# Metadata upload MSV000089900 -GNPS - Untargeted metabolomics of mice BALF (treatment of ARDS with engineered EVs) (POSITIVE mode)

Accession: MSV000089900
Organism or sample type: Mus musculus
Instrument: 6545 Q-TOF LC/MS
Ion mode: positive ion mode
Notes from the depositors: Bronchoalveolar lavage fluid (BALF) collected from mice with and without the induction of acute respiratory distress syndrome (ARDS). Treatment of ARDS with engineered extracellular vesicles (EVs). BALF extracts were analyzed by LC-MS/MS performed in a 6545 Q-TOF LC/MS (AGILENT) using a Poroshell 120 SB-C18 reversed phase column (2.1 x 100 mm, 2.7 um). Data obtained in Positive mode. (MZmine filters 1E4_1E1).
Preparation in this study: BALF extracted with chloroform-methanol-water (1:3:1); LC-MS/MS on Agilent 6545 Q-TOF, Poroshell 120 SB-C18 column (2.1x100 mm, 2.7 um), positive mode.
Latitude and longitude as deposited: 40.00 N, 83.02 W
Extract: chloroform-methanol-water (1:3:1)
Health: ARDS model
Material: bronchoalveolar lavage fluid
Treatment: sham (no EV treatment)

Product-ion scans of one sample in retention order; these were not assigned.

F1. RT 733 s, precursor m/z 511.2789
strong (>30%): 511.2779
medium (5-30%): 505.9735
weak (<5%): 89.0601 133.0857 166.0858 177.1115 188.1031 317.6982 441.4287 448.7262 482.3067 491.3055 504.9705 505.2223 505.9368 506.1335 506.3123

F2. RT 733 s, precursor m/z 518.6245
strong (>30%): 518.6248
weak (<5%): 89.0566 102.0694 133.0863 243.1487 306.1526 307.1701 351.1980 395.2217 424.9215 427.3862 491.1330 498.9550 503.9414 504.2920 505.8263 510.6070 512.2642 512.9874 513.3131

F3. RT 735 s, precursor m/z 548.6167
strong (>30%): 533.2826 533.6149
medium (5-30%): 133.0845 189.0432 233.0698 259.0860 277.1000 459.9023 474.5799 498.2656 511.9464 518.6076 518.9415 519.2705 533.9498
weak (<5%): 89.0573 321.1219 480.2422 489.9276 509.2509 527.6085 534.0210

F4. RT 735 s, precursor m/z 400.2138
strong (>30%): 400.2152
weak (<5%): 154.0688 235.9557 243.1139 302.9730 320.6774 357.1482 365.8704 385.2347 389.4485 395.2224 395.4661 395.7098 396.4768

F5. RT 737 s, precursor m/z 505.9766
strong (>30%): 505.9766
medium (5-30%): 243.1508
weak (<5%): 73.0642 89.0603 102.0649 133.0863 155.0988 177.1142 199.1244 221.1389 244.1850 265.1657 287.1792 309.1872 323.8647 353.2129 375.2303 375.7339 376.2251 397.2442 397.3068 494.6857

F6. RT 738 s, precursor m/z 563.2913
strong (>30%): 233.0692 533.2798 547.9576 548.2921 548.6252
medium (5-30%): 189.0428 277.0927 474.5819 489.2510 489.5852 512.6000 518.5992 533.6134 548.9543
weak (<5%): 145.0203 234.0741 347.1451 494.9112 504.2597 533.9436 547.8811 548.0432

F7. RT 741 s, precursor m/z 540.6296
strong (>30%): 540.6299
medium (5-30%): 535.3289
weak (<5%): 89.0599 177.1137 221.1427 254.1386 271.1286 525.3250 526.6606 534.3217 535.6590 535.9730

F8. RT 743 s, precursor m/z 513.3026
strong (>30%): 89.0591 102.0693 133.0872 177.1122
medium (5-30%): 67.0168 73.0303 73.0661 80.0521 87.0413 89.0820 111.0576 146.0951 166.0846 179.1139 186.1172 221.1339 265.1672 277.0918 353.2049 393.2007 481.2642 500.2253

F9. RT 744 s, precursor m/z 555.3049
strong (>30%): 555.3054
weak (<5%): 67.0154 353.2472 476.1457 525.9612 535.6563 539.6821 546.2288 548.2968 549.3377 549.9993 550.3382

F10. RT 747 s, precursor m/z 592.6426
strong (>30%): 577.3061 577.6392 577.9758
medium (5-30%): 233.0685 277.0923 518.6044 518.9361 541.9522 548.6217 562.6273 562.9632
weak (<5%): 189.0442 303.1140 308.1060 321.1181 475.2415 487.9900 503.9288 504.2584 548.2941 576.6292 577.1817

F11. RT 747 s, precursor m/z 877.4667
strong (>30%): 877.4669
medium (5-30%): 854.4611
weak (<5%): 62.9498 413.2074 776.8964 849.3199 853.1906 854.9600 861.3483 874.3036

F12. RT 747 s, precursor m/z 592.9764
strong (>30%): 592.9783
medium (5-30%): 577.3076 577.6428 577.9705
weak (<5%): 189.0422 570.7552 571.3103 578.3093 585.7040 589.0991

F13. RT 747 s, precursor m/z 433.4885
strong (>30%): 89.0601 433.4822
medium (5-30%): 67.0158 89.0209 111.0412 131.0593 133.0845 144.0778 196.0852 240.1118 400.2107 422.2383 422.4824
weak (<5%): 80.0519 134.0930 135.0873 177.1120 178.1139 188.0941 234.0723 337.1625 391.1927

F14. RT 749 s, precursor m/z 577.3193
strong (>30%): 577.3244
weak (<5%): 133.0864 155.1010 279.0128 298.1702 322.1910 396.2326 438.7339 529.0151 555.6395 557.3254 557.6642 561.1429 562.6367 571.6410 572.5635 573.8340

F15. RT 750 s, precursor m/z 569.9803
strong (>30%): 569.9801
weak (<5%): 135.1033 177.1132 199.1280 218.9871 507.3069 523.8229 549.9973 564.5518 564.6574

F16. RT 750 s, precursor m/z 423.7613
strong (>30%): 423.7608
medium (5-30%): 177.1127 221.1397 243.1526 265.1631 294.8512
weak (<5%): 58.0413 89.0605 102.0673 133.0837 134.0841 198.1013 199.1252 235.8119 279.8402 280.1797 287.1828 309.1957 323.8648 324.1906 397.9579 421.3163

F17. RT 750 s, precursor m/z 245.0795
strong (>30%): 58.0723 216.8953 245.0784
medium (5-30%): 59.9247 98.0621 125.0244 166.9421 216.9509 217.0530

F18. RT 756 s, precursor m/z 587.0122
strong (>30%): 587.0122
weak (<5%): 95.0501 111.9290 133.0860 144.0750 155.1009 166.0858 177.1134 199.1223 221.1389 257.8141 301.8434 353.2115 353.9040 496.2914 566.0734 566.3283 575.7065

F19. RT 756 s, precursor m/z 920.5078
strong (>30%): 920.5062
weak (<5%): 534.5167 706.7474 773.1157 774.6434 774.7449 879.9380 888.4947 889.0078 898.4949 905.6519 908.0965 915.4438 916.3203 916.4305

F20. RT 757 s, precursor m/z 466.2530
strong (>30%): 466.2520
medium (5-30%): 89.0590
weak (<5%): 67.0144 73.0655 80.0544 111.0403 131.0284 133.0858 144.0776 166.0905 175.0548 177.1102 189.0424 196.0883 315.1508 363.1877 403.2251 422.4724 433.4709 451.8060 455.2452 455.7448

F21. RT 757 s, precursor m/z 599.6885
strong (>30%): 89.0601 133.0856
medium (5-30%): 67.0157 102.0688 144.0782 177.1132 188.1049 199.1257 210.1176 221.1370 232.1320 254.1405
weak (<5%): 80.0542 91.0639 134.0860 135.0974 155.0997 166.0869 309.1640 309.1919 375.1942 405.2098

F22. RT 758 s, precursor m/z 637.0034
strong (>30%): 637.0030
medium (5-30%): 621.3327 621.6665 622.0032
weak (<5%): 345.1686 596.6569 606.6405 609.3547 612.1832 616.0184 616.6924 616.7324 621.2868 622.3358 632.5014 633.8206 635.3023

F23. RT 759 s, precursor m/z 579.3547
strong (>30%): 579.3538
weak (<5%): 80.0518 89.0598 117.0907 133.0824 155.0996 177.1118 221.1393 243.1557 265.1664 287.1735 309.1891 397.2445 397.7434 441.2623 463.2791 485.7972 521.3184 550.0029 561.0919 573.3456

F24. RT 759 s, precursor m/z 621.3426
strong (>30%): 621.3459
weak (<5%): 87.0419 89.0601 375.2351 377.9196 507.0819 526.8032 600.0035 600.3374 601.3491 601.4072 606.6535 606.9911 616.0327

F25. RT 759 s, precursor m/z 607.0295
strong (>30%): 89.0596 133.0860
medium (5-30%): 67.0153 73.0652 87.0459 113.0607 124.0806 131.0653 131.0803 144.0769 166.0880 175.0872 177.1116 188.1049 196.0887 221.1373 243.1147 424.2169 490.2475 585.9839 591.9741 592.3193

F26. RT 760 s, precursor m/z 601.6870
strong (>30%): 601.6865
weak (<5%): 87.0436 89.0571 102.0644 144.0814 146.0967 177.1115 191.1213 210.1231 221.1367 243.1209 254.1421 298.1719 342.1999 444.9026 458.1562 478.2963 507.3051 572.3273 587.6597

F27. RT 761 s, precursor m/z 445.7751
strong (>30%): 445.7745
medium (5-30%): 177.1121 243.1517
weak (<5%): 89.0570 124.0798 146.0955 190.1237 221.1388 265.1632 279.8459 287.1779 309.1912 323.8673 324.2072 353.2104 367.8922 368.2318 385.2079 405.1670

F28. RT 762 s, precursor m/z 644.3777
strong (>30%): 644.3771
weak (<5%): 89.0607 144.0799 210.1135 279.8164 543.9659 559.8633 573.7599 623.6915 624.0248 638.0336 640.8168 641.4620

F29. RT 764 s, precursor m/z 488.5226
strong (>30%): 488.5185
medium (5-30%): 89.0598 133.0868 144.0767 166.0900 262.1305 477.2545
weak (<5%): 67.0157 145.0150 161.1187 175.0516 177.1131 190.1189 221.1353 240.1104 307.1511 375.1950 466.2326 472.2602 477.4979 485.2738 486.7517

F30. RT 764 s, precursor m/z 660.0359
strong (>30%): 660.0356
weak (<5%): 67.0130 83.0499 89.0602 95.0832 107.0838 125.0575 133.0856 133.0983 175.0517 183.1032 240.1080 246.1366 255.7902 410.1838 416.0751 416.2592 541.5383 645.0238 645.3633 645.6912 652.6843

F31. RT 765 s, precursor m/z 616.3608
strong (>30%): 616.3615
weak (<5%): 105.0103 133.0868 177.1100 210.1199 254.1630 265.1632 276.1563 309.1904 320.1803 331.1876 523.6464 543.7103 574.8275 581.0188 593.8788 599.5183 606.1248 614.4294 614.5392

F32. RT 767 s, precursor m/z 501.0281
strong (>30%): 501.0275
medium (5-30%): 89.0581 133.0858
weak (<5%): 73.0294 85.0273 111.0419 144.0756 166.0866 177.1109 195.0617 199.0927 221.1390 255.1391 261.1339 277.0961 331.1740 465.7613 479.2541 481.4922 483.9200 487.0041 487.2585

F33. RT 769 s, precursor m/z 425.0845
strong (>30%): 182.0258 193.0468 233.0683 277.0956 381.0463 416.7208
medium (5-30%): 115.0749 134.0861 188.1068 189.0437 212.9088 217.1562 233.0959 278.0995 279.1137 288.9313 292.1271 293.0289 337.0184 337.6710 388.2003 425.0844

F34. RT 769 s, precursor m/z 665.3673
strong (>30%): 665.3680
medium (5-30%): 643.6857 644.0289 650.6879
weak (<5%): 89.0597 133.0867 177.1157 284.1367 535.7659 564.0629 637.1844 643.7211 645.3768 646.0422 650.0133 651.0114 651.0554 654.7557 660.4132 662.2086 662.6257 662.7661

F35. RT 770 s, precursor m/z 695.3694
strong (>30%): 680.0344 680.3699 680.7068
medium (5-30%): 645.0182 665.3604 665.6935 666.0235 673.7119 674.0435
weak (<5%): 233.0676 277.0976 592.3088 636.0109 665.7289 680.4711 681.0536 695.3692

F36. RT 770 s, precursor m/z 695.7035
strong (>30%): 695.7056
medium (5-30%): 680.0369 680.3703
weak (<5%): 177.0915 177.1466 254.1555 297.1243 641.7396 662.8425 663.7324 675.3770 677.3854 679.7077 680.7089 681.0204 681.0563 689.5525 690.0308 693.5452 694.1942

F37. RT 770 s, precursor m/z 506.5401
strong (>30%): 506.5414
weak (<5%): 143.0677 166.0857 177.0837 177.1093 232.1294 287.1701 309.1653 316.8545 353.6925 367.8733 459.3954 474.1221 490.4172 494.2564 494.7714 495.2671 497.8014 499.9842 500.3541 501.5401 502.2840

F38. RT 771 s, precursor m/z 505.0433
strong (>30%): 89.0599 133.0849
medium (5-30%): 67.0148 73.0641 80.0551 90.0629 102.0674 111.0412 117.0912 144.0771 161.0784 166.0911 177.1138 188.1031 219.1162 221.1409 284.1385 452.2358 472.2395 477.7573 493.7575 494.5222

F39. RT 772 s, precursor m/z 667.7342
strong (>30%): 667.7323
weak (<5%): 89.0595 131.0688 133.0854 163.1284 166.0812 168.1078 220.1268 221.1371 265.1638 298.6721 300.1823 432.9417 441.2671 507.3131 510.4651 613.0226 613.1265 617.9170 636.9929 650.3022 661.3950

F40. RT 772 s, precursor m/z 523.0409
strong (>30%): 523.0409
weak (<5%): 67.0157 80.0548 89.0596 104.1027 124.0816 133.0861 144.0766 166.0909 179.1270 210.1090 263.1073 369.6694 396.2136 453.1339 489.7718 506.7207 508.7612 510.2847 510.5273 511.9804 512.0236

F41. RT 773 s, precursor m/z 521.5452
strong (>30%): 67.0149 89.0595 133.0853 144.0766 166.0891 177.1117 188.1042
medium (5-30%): 73.0657 199.0941 210.1151 219.1237 221.1379 232.1294 234.0718 262.1302 375.1963 412.0134 435.2237 439.2155 511.0318

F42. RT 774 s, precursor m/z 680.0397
strong (>30%): 680.0425
weak (<5%): 133.0858 177.1147 238.1632 440.8695 542.2478 554.3396 559.8468 615.8138 634.3140 647.1227 658.3659 660.0502 660.3942 664.7374 665.3560 665.6948 666.8951 672.5880 673.0178 677.9477 678.0917

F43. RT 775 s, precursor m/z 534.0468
strong (>30%): 534.0466
weak (<5%): 85.0280 88.9751 89.0598 105.0096 111.0389 175.0906 177.1158 199.0924 254.1397 256.2065 284.1406 306.1506 459.4860 472.2488 508.6156 508.7765 512.2761 514.7657 521.2762 523.0353 523.2740

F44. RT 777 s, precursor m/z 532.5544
strong (>30%): 89.0601 133.0861 177.1103 210.1148
medium (5-30%): 67.0154 73.0643 102.0672 131.0571 144.0765 147.0671 166.0905 183.0643 188.1012 232.1241 254.1443 265.1716 424.2086 508.7726 511.6174 521.2817 523.7880 525.2861

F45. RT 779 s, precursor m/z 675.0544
strong (>30%): 675.0568
medium (5-30%): 659.2815 671.7236 673.1313
weak (<5%): 89.0612 117.0909 265.1613 371.9575 585.8416 617.1539 617.4509 622.8274 628.1023 636.0100 656.8069 657.0937 657.5031 658.8751 662.9987 673.2253

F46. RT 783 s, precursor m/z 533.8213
strong (>30%): 533.8253
medium (5-30%): 265.1631 280.1714
weak (<5%): 124.0827 133.0868 199.1275 215.1367 243.1492 266.1705 287.1396 309.1942 324.1984 331.2039 339.2135 345.8633 397.9103 441.2691 481.3069 483.0277 496.5526 500.4749 521.7501

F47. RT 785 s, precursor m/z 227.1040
strong (>30%): 55.0518 84.9595 90.9752 138.1274 194.9348 194.9790 204.9560 209.1446
medium (5-30%): 56.9627 68.9842 74.9285 97.0639 100.1098 119.9190 148.0042 148.9584 161.0326 172.9324 176.9964 183.1451

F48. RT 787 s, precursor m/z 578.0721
strong (>30%): 578.0717
medium (5-30%): 89.0605 133.0828 565.3076
weak (<5%): 83.0525 119.0833 121.0981 124.0798 140.0816 166.0907 188.1050 284.1331 299.8190 336.0959 522.2888 549.0328 549.7948 550.0324 567.3434 569.5612 569.7998 570.3187

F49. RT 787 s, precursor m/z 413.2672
strong (>30%): 413.2669
medium (5-30%): 80.0549 121.0631 122.0859 142.0501 154.0608 155.0650 167.0652 171.0039 181.0832 189.0213 210.1464 221.0129 301.1438 316.8014 336.7595 348.9168 382.0435 396.3603
weak (<5%): 250.1746 371.0658 395.2196

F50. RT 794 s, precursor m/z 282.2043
strong (>30%): 250.1778
medium (5-30%): 137.0285 208.0678 264.1301 282.2052
weak (<5%): 218.9325 234.1130 238.1480

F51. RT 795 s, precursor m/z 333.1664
strong (>30%): 333.1669
medium (5-30%): 182.0021 205.1155 256.9928 269.1536 315.1203 315.1747
weak (<5%): 74.0941 141.0867 179.1442 181.0486 222.9396 228.9301 240.8703 242.8972 243.1734 257.0214 259.0770 261.1342 269.0139 283.1432 301.1732

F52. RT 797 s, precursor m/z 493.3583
strong (>30%): 250.1774 266.1731
medium (5-30%): 71.0817 124.0834 177.1105 251.1819 275.1595
weak (<5%): 89.0574 195.0467 260.1169 267.1738 331.1557

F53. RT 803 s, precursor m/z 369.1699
strong (>30%): 105.0692
medium (5-30%): 97.0261 115.0751 121.0568 137.1373 153.0397 164.0425 167.0860 184.0724 203.9839 235.1327 236.0227 257.1738 276.3211 277.9754 288.0118 297.1391 316.8916 319.1164 323.1758 326.0078 337.1938

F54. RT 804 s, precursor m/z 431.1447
strong (>30%): 105.0698
medium (5-30%): 85.0273 106.0735 121.0626 129.0544 161.0191 165.0267 191.0259 225.0513 239.0634
weak (<5%): 80.0484 81.0333 91.0388 99.0456 111.0219 119.0497 135.0020 147.0614 171.0251 173.0183 183.0373 311.2617

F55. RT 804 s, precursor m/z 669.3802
strong (>30%): 409.1620 410.1662
medium (5-30%): 411.1670
weak (<5%): 69.0316 72.0791 77.0411 250.1786 275.1243 283.2084 418.7527 441.1007 653.8592

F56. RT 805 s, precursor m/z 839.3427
strong (>30%): 409.1616 453.1692
medium (5-30%): 70.0651 81.0344 83.0510 86.0940 131.0855 140.0793 306.1310 319.1845 383.2236 425.1317 435.1576 452.1705 454.1730 458.2491 469.1837 519.2874 678.4011 732.8444 780.9253
weak (<5%): 345.1486

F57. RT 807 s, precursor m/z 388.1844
strong (>30%): 105.0698 106.0727
medium (5-30%): 69.0322 77.0412 86.0296 121.0650 122.0656 133.0837 238.9870 324.8984
weak (<5%): 57.0311 118.0555

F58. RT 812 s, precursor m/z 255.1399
strong (>30%): 53.0379 56.0572 71.0827 81.0714 143.1065 161.0322 178.9584 181.0842 190.9665 195.1375 218.9592 222.9526
medium (5-30%): 84.9593 135.0775 153.1150 160.8649 177.9562 190.9052 190.9403 199.0925 204.8892 210.9098

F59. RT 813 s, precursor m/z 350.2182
strong (>30%): 350.2167
medium (5-30%): 219.1785 338.9853
weak (<5%): 284.7932 287.7198 290.9300 304.0161 315.1485 315.1987 315.9743 318.0566 318.7740 318.9112 318.9745 319.0594 332.2394 332.8725 332.9752 333.2042 333.6550 333.9407 341.0389

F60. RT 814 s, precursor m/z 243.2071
strong (>30%): 243.2076
medium (5-30%): 113.0317 180.1729 198.0974 210.9055 210.9491 210.9803
weak (<5%): 71.0491 149.1311 167.0793 173.1284 174.9242 190.9727 208.1655 211.0149 225.1234 225.1504 226.1466 226.1828 227.0870 227.1655 229.0037

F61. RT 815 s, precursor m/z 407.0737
strong (>30%): 254.8615 331.1557 375.2161
medium (5-30%): 87.9794 106.0702 123.0411 187.0669 225.0384 229.0409 255.0424 261.1801 265.0891 287.9533 306.3321 319.2227 325.8893 329.2895 343.2884 371.1824 389.1958 389.2274 389.3130

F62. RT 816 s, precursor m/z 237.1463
strong (>30%): 57.0686 84.9607 105.0657 110.9607 111.0407 126.0157 137.0316 137.0809 138.9320 140.9814 147.0800 163.0392 172.9390 186.9747 190.9415 204.8849 204.9580 207.0696 218.8995 218.9367 220.0132 237.1477

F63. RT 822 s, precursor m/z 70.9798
strong (>30%): 71.0492
medium (5-30%): 70.9806 71.0860
